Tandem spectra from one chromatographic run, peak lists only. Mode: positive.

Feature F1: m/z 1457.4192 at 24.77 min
1408.3364  1000; 1407.4558  547; 429.0597  396; 355.1666  322; 1422.4756  243; 503.1505  236; 504.2162  227; 430.1818  188; 1406.4432  161; 325.0909  129; 341.1252  114; 1368.9893  92; 356.1241  88; 519.2941  83; 1421.2607  71; 1389.2432  64; 1200.3944  50; 1390.0654  48; 652.2623  47; 1170.2302  44; 1392.1697  43; 1168.9490  38; 445.1132  35; 651.5577  32; 328.0739  28; 342.0029  26; 578.0305  26; 725.2009  25; 370.9782  25; 577.1882  25; 415.1275  23; 1423.1610  23; 695.3360  23; 369.9678  22; 446.2408  22; 1185.2820  21

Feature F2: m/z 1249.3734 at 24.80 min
237.0792  1000; 238.0801  242; 239.0764  108; 149.0444  64; 223.0661  62; 221.0843  55; 396.0992  51; 428.7681  51; 443.8518  50; 115.8769  48; 299.0625  47; 464.9875  47; 1086.0710  44; 468.7491  43; 309.1230  41; 690.6830  39; 102.0319  39; 147.9955  38; 483.6789  37; 209.9816  36; 771.0292  36; 427.4896  36; 710.1483  36; 253.9621  35; 130.1547  34

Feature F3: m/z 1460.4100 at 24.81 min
1337.2666  1000; 1411.3695  812; 1336.5717  582; 1425.2633  533; 1353.3452  490; 1410.4906  429; 1323.2266  237; 355.0380  235; 357.1407  225; 431.0834  203; 430.3728  190; 429.0272  172; 1249.1964  168; 503.3592  153; 504.3335  151; 1443.1495  126; 1427.1683  120; 1409.3201  118; 1352.6444  106; 505.2313  91; 1235.0684  90; 1423.9103  87; 1173.0248  78; 1334.9635  71; 356.0379  65; 1263.0978  58; 1248.1759  57; 1100.9436  57; 1444.2343  50; 1371.8937  49; 447.1136  48; 1322.0859  46; 1087.0051  45; 330.1911  42; 1161.1412  42; 1186.2185  37

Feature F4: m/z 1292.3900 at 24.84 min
355.0359  1000; 445.2084  737; 371.1127  712; 429.0397  523; 340.9584  489; 502.9874  313; 519.0995  195; 281.0840  182; 325.0480  174; 1276.2407  147; 266.9008  115; 415.1948  74; 1207.2867  60; 1114.4142  59; 358.9934  52; 1204.4495  48; 1274.3182  45; 326.9306  45; 1188.1429  42; 963.4462  34; 338.9414  31; 1130.1606  30; 667.1682  28; 1056.2410  28; 294.9456  28; 593.1895  27; 1253.0308  26; 1254.1295  21; 1234.7209  20; 741.3537  20; 892.0342  20; 1256.6068  19; 1218.3734  19; 285.0497  18; 1273.3120  17; 369.1644  17

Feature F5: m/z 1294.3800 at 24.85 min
354.9716  1000; 371.0217  776; 445.0521  596; 430.0951  494; 429.0922  441; 446.0750  413; 340.9788  411; 356.1159  365; 431.0758  349; 447.0877  303; 373.0583  256; 372.1669  229; 503.0935  214; 519.1198  212; 357.0819  195; 281.0519  180; 521.1158  155; 326.7119  141; 342.0751  122; 325.0029  116; 267.0046  110; 1206.0099  97; 1189.8809  80; 1278.1735  77; 342.9942  75; 1276.1045  74; 519.9641  73; 504.0440  69; 359.9200  61; 1187.3816  59; 265.1068  57; 505.2031  52; 297.0342  51; 816.2861  50; 267.9277  50; 358.9499  50

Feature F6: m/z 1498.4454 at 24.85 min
1411.1611  1000; 1322.8975  449; 1161.0745  334; 1413.8379  315; 899.5848  307; 1154.2487  297; 1455.7297  288; 1480.0978  247; 1274.5273  236; 1335.0233  231; 1283.1887  201; 1357.5516  188; 1410.2040  162; 1480.9460  154; 1244.0936  124; 1175.0500  124; 1268.3595  116; 1208.0586  115; 1412.3510  94; 371.1124  89; 1423.4427  86; 1337.1598  75; 1464.6827  66; 1462.2334  57; 626.2457  49

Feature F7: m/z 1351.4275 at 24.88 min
355.0905  1000; 1261.1335  708; 429.0942  683; 431.1230  548; 1260.2874  495; 1335.1110  487; 503.1351  446; 281.0424  424; 1264.1155  346; 504.1023  326; 1322.4003  322; 1302.0087  255; 1333.9440  232; 1300.5442  222; 1098.9542  218; 447.1021  216; 1248.1174  214; 519.0883  201; 978.2839  195; 579.1799  186; 371.2603  184; 1295.9730  181; 1336.1544  176; 355.9060  173; 445.1954  163; 1303.9427  154; 905.7597  144; 1292.6812  143; 1304.7235  140; 430.2020  139; 1275.0376  132; 997.2189  127; 1188.9805  126; 1343.7115  122; 505.0572  121; 802.7941  119

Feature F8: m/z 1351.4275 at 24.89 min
503.0783  1000; 1260.4009  777; 355.1281  745; 1292.5062  581; 1293.9578  580; 504.0621  539; 429.0111  538; 1301.9222  468; 1258.4401  398; 1302.9009  389; 1326.7988  351; 1263.0515  341; 1119.9037  327; 1262.2238  323; 356.1568  303; 1247.2115  291; 1307.1460  278; 326.9449  257; 429.8273  255; 1345.4181  244; 1054.4374  235; 1138.3737  232; 1235.0239  225; 1332.7628  223; 1339.2866  202; 871.3762  197; 1294.8042  197; 1259.1654  195; 1172.4552  179; 577.2234  168; 341.0013  164; 1251.8169  159; 1175.0793  151; 611.6633  149; 1308.0369  144; 1334.8983  140

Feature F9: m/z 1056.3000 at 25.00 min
221.0842  1000; 281.0507  905; 355.0702  830; 149.0449  711; 341.0166  559; 299.0620  476; 225.0430  456; 357.0674  329; 285.0092  320; 359.0285  288; 356.0710  288; 207.0317  263; 282.0518  250; 147.0658  243; 343.0166  234; 415.0363  222; 400.9832  217; 342.0173  216; 239.0943  216; 283.0485  210; 417.0357  206; 266.9998  183; 222.0850  158; 416.0366  149; 344.9750  143; 360.0261  142; 402.9813  132; 429.0897  115; 226.0421  107; 300.0602  106; 301.0602  99; 326.9641  99; 223.0794  95; 532.9926  72; 1002.2236  65; 138.8855  59

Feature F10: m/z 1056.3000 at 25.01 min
355.0461  1000; 280.9979  456; 357.0297  432; 356.0187  421; 429.0179  409; 503.0073  296; 505.0394  271; 431.0253  244; 430.0256  242; 504.0850  221; 1039.2133  217; 341.0118  182; 282.0098  136; 283.0059  125; 266.9658  120; 342.9741  75; 341.9888  69; 299.0036  67; 579.0765  63; 1038.5311  59; 269.0030  55; 577.1384  47; 578.0967  43; 324.9620  43; 250.9775  41; 221.0561  38; 415.0800  38; 268.0110  37; 265.0560  37; 284.9666  35; 326.9260  34; 248.9768  34; 1023.1226  33; 417.0646  33; 300.0413  32; 295.1093  27

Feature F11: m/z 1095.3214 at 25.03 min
1078.0138  1000; 1078.8762  938; 803.0385  634; 1045.8759  534; 792.7892  528; 1054.8992  431; 1036.5449  286; 1085.7775  127; 1060.8928  104

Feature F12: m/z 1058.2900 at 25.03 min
357.0386  1000; 355.0378  811; 356.0309  661; 431.0387  637; 505.1109  544; 1041.0630  497; 280.9836  490; 429.1102  336; 283.0610  315; 358.0307  289; 430.1544  287; 282.0297  272; 504.0905  224; 506.0643  220; 343.0671  198; 359.0675  195; 507.0661  190; 432.0940  189; 503.1564  176; 341.0502  151; 267.0887  125; 433.0606  117; 342.0435  84; 416.8180  84; 269.0413  80; 250.9725  77; 299.0398  75; 285.0205  72; 578.0585  71; 580.0927  71; 581.0459  70; 327.0230  70; 252.9398  65; 1039.7379  64; 268.0429  64; 415.2969  57

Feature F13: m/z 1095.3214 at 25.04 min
1076.0587  1000; 995.3406  713; 785.8198  697; 1077.1521  677; 1074.7418  405; 1054.8635  311; 823.5696  257; 750.7126  256; 1061.4835  250; 1083.5668  238; 1048.4091  213; 1072.5951  164; 1060.7261  155; 1049.5725  155; 1062.8955  144; 1081.5972  105; 1068.4215  102; 1093.4517  96; 1088.5039  91; 1080.6632  72

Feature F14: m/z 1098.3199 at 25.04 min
1039.7882  1000; 1074.8455  343; 1075.8047  259; 915.8228  130; 1092.2910  107; 775.6597  98; 1085.6001  94; 1055.5159  73; 609.7077  64; 1068.4781  63; 1054.6954  57; 965.9133  51; 1079.3419  47; 1040.6385  47; 1083.6165  46

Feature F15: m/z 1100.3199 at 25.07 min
1041.8013  1000; 1040.6704  835; 803.2534  646; 1075.2845  531; 1087.4803  505; 1077.9623  503; 1028.8440  483; 1069.4545  406; 1056.6504  399; 743.0305  368; 1038.1180  316; 877.8130  260; 1083.4169  247; 429.1814  201; 1066.4686  197; 1070.6390  196; 1048.4955  188; 1053.3776  116; 1036.0598  107; 355.2868  106; 1042.5916  96; 917.6550  88; 670.0727  76

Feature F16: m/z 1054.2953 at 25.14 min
355.0707  1000; 356.0463  469; 281.0538  445; 429.0367  380; 430.1987  344; 503.0908  311; 504.1517  284; 1038.2213  259; 282.1271  186; 341.1426  159; 267.0272  139; 342.1237  100; 299.0147  83; 578.0850  63; 221.1471  59; 249.0452  54; 285.1175  47; 265.0828  41; 577.0022  40; 268.0539  40; 325.0168  37; 415.9476  37; 295.1541  34; 300.0622  32; 415.2030  28; 270.2187  27; 327.0331  26; 369.1585  26; 359.9105  25; 269.0310  23; 251.0882  20; 327.9537  19; 296.2036  19; 725.6472  19; 326.0414  17; 357.0209  16

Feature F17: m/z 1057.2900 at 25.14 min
355.0703  1000; 356.0720  627; 357.0201  587; 281.0079  376; 281.9834  369; 1040.3384  317; 506.1567  317; 503.0161  296; 429.1436  292; 430.0775  254; 505.0881  247; 283.0671  235; 431.1138  193; 358.0633  170; 504.1035  161; 341.9514  141; 267.0882  118; 432.0680  115; 340.9529  110; 579.0737  107; 1039.0510  97; 326.1755  92; 269.0431  78; 579.8713  55; 1039.6797  54; 416.1333  53; 265.2148  49; 250.9374  48; 286.0430  42; 297.1383  40; 343.2330  39; 301.0481  39; 298.9465  37; 343.9615  35; 267.9186  35; 285.0604  34

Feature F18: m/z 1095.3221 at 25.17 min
1086.6866  1000; 1064.5450  838; 1076.7877  763; 1087.5242  654; 615.6198  512; 830.9432  455; 1072.6421  443; 1054.7670  383; 1038.6974  358; 1035.9508  356; 1083.6182  350; 1044.5795  261; 911.8558  219; 1071.4525  201; 1043.3575  181; 1081.6187  141; 885.7168  124; 1079.4628  119; 1077.4562  113

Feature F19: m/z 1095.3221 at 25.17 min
1057.1605  1000; 1074.8519  766; 955.6719  391; 1004.8546  376; 1075.8241  367; 952.4726  310; 1076.4340  289; 991.8177  208; 1077.6249  199; 1035.0237  168; 1080.7683  160; 1090.4495  158; 975.5162  156; 1059.5321  120; 1079.4762  86; 963.2618  85; 733.5498  77; 1051.1045  66; 1084.4764  53

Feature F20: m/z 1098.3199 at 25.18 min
1075.9226  1000; 1039.9421  711; 1075.0281  555; 445.1365  450; 1083.5533  310; 1079.1631  300; 1059.7798  167; 1069.8578  150; 764.6599  130; 1046.4929  129; 1060.6765  125; 1073.5988  121; 1081.6077  114; 915.9287  107; 665.4661  105; 1045.7197  104; 852.8160  88; 1065.1687  84; 1084.1876  79; 1013.3200  77; 811.9495  64; 529.6157  63; 991.5558  62; 1063.8611  47

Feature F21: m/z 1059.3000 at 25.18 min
289.9030  1000; 281.0558  891; 242.0665  890; 584.1898  867; 149.0431  809; 575.9133  761; 214.7962  730; 1033.3149  712; 1019.6429  691; 627.7739  664

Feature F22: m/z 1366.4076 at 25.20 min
354.9966  1000; 429.1134  845; 445.1387  737; 341.0064  526; 371.0968  512; 446.2105  354; 430.1279  332; 519.0469  324; 281.0265  314; 503.1225  268; 372.1529  257; 356.0551  222; 324.9505  178; 504.1089  139; 415.0951  110; 342.0032  92; 519.9974  86; 1260.5117  77; 1324.2694  62; 359.3457  61; 312.7798  58; 1036.7684  53; 340.0594  50; 1309.9435  48; 593.3062  43; 398.9276  43; 1314.8027  37; 887.9900  36; 816.2810  34; 1349.3086  33; 1307.1437  32; 799.0770  29; 359.9553  27; 1083.1801  26; 372.9453  26; 669.1057  25

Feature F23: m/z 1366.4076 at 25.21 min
355.0606  1000; 429.0438  810; 445.1299  744; 371.0776  553; 340.9511  513; 519.0464  306; 324.9627  285; 503.1386  231; 1326.8906  145; 1347.8771  137; 1111.4478  122; 1348.4835  119; 358.9353  98; 296.8043  94; 415.1814  82; 355.6819  81; 281.0541  73; 1310.9498  72; 1308.5582  62; 1306.7306  59; 371.8778  55; 1315.1388  47; 474.9029  46; 445.7987  45; 1278.2965  40; 1311.7335  37; 1068.6300  31; 1313.8905  27; 962.0652  26; 338.8776  23; 1334.3083  23; 593.2001  21; 327.0257  21; 901.7031  19; 741.1298  19; 1168.0109  18

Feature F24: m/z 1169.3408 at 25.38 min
1151.9768  1000; 1113.8419  660; 1152.8876  596; 519.3495  518; 1134.4889  238; 1079.7161  217; 1009.7573  151; 1078.7523  131; 1118.8188  127; 923.0802  125; 738.8774  123; 1112.9674  97; 1085.6404  84; 1143.5624  79; 590.4079  72; 1120.5728  64; 786.4980  58; 1164.7937  55

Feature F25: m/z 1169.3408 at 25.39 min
1150.8694  1000; 1109.3679  873; 1151.8789  549; 1111.2875  346; 1141.3979  313; 1118.8309  252; 1139.6536  233; 1115.7793  228; 1157.3329  218; 1137.7118  209; 1101.6978  199; 1136.6686  197; 1133.5033  189; 1092.8942  167; 1126.5256  156; 807.6348  151; 1134.8353  143; 881.7063  118; 1035.9866  115; 1029.7994  114; 1057.9977  108; 1121.4752  104; 485.3918  98; 1127.4581  97; 1059.7522  94; 1147.6073  93; 519.3494  90; 887.5513  87; 1074.7163  85; 1145.3872  80; 925.4980  78; 1053.5850  73; 789.6581  72; 1084.2448  68; 1154.7256  66; 680.7785  63

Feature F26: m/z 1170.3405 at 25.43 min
1124.5773  1000; 1130.7124  818; 1152.5594  604; 521.2697  535; 1126.5601  474; 1150.0393  430; 1154.3145  354; 267.9451  336; 1158.6322  328; 812.8907  290; 1132.5551  265; 1159.5618  234

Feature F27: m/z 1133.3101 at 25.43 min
431.0464  1000; 357.0502  843; 356.0239  760; 432.0690  695; 355.0726  649; 430.0569  648; 358.0330  501; 429.0491  492; 1116.2560  411; 281.0228  315; 343.0331  290; 433.0637  285; 505.1028  277; 341.9819  270; 341.0401  247; 283.0005  231; 506.0854  219; 359.0403  214; 504.0971  206; 281.9817  175; 344.0311  137; 1115.4287  136; 503.0583  110; 268.9928  109; 267.9344  108; 345.0200  100; 266.9903  100; 507.1246  97; 434.0779  97; 284.1267  84; 327.0553  83; 359.9918  83; 325.9575  80; 1100.0500  73; 285.0017  68; 329.0454  63

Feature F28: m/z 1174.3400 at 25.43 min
1156.8749  1000; 1084.9287  546; 1142.3633  488; 1085.6892  442; 1010.0954  401; 1134.8491  365; 1133.6880  328; 1154.8932  238; 429.1846  217; 940.7346  185; 1155.9170  164; 713.8020  143; 1122.9335  129; 924.0240  103

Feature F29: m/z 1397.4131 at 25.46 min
237.0792  1000; 238.0794  177; 223.0638  107; 207.0686  92; 239.0756  77; 311.0983  50; 149.0436  49; 225.0439  41; 281.0511  38; 163.0596  35; 716.6775  32; 139.0078  28; 669.2299  28; 747.3840  26; 600.1646  25; 368.1952  23; 287.8022  22; 688.0303  22; 128.1570  22; 422.8248  21; 332.3026  21

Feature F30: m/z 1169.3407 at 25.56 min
1113.7496  1000; 1115.7339  948; 1145.4637  446; 1139.5574  403; 1143.5736  318; 1128.5665  273; 912.8270  238; 1124.2296  210; 1035.9802  205; 1039.0474  203; 1151.6493  169; 1079.8048  163; 628.7874  144; 1134.9705  138; 959.7139  130; 1116.7971  126; 605.4362  108; 1109.7958  89; 1120.7155  73

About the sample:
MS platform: LTQ Velos ETD
Preparation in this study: Modified Folch (MPLEx) extraction of 200 µL CSF; lipids reconstituted in methanol, CSH C18 UPLC, Velos-ETD Orbitrap, positive mode, HCD and CID fragmentation.
Sample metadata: run type: pooled QC; method: lipidomics LC-MS/MS positive mode
Dataset: Undiagnosed Disease Network Study Results, CSF lipidomics and metabolomics
Tags: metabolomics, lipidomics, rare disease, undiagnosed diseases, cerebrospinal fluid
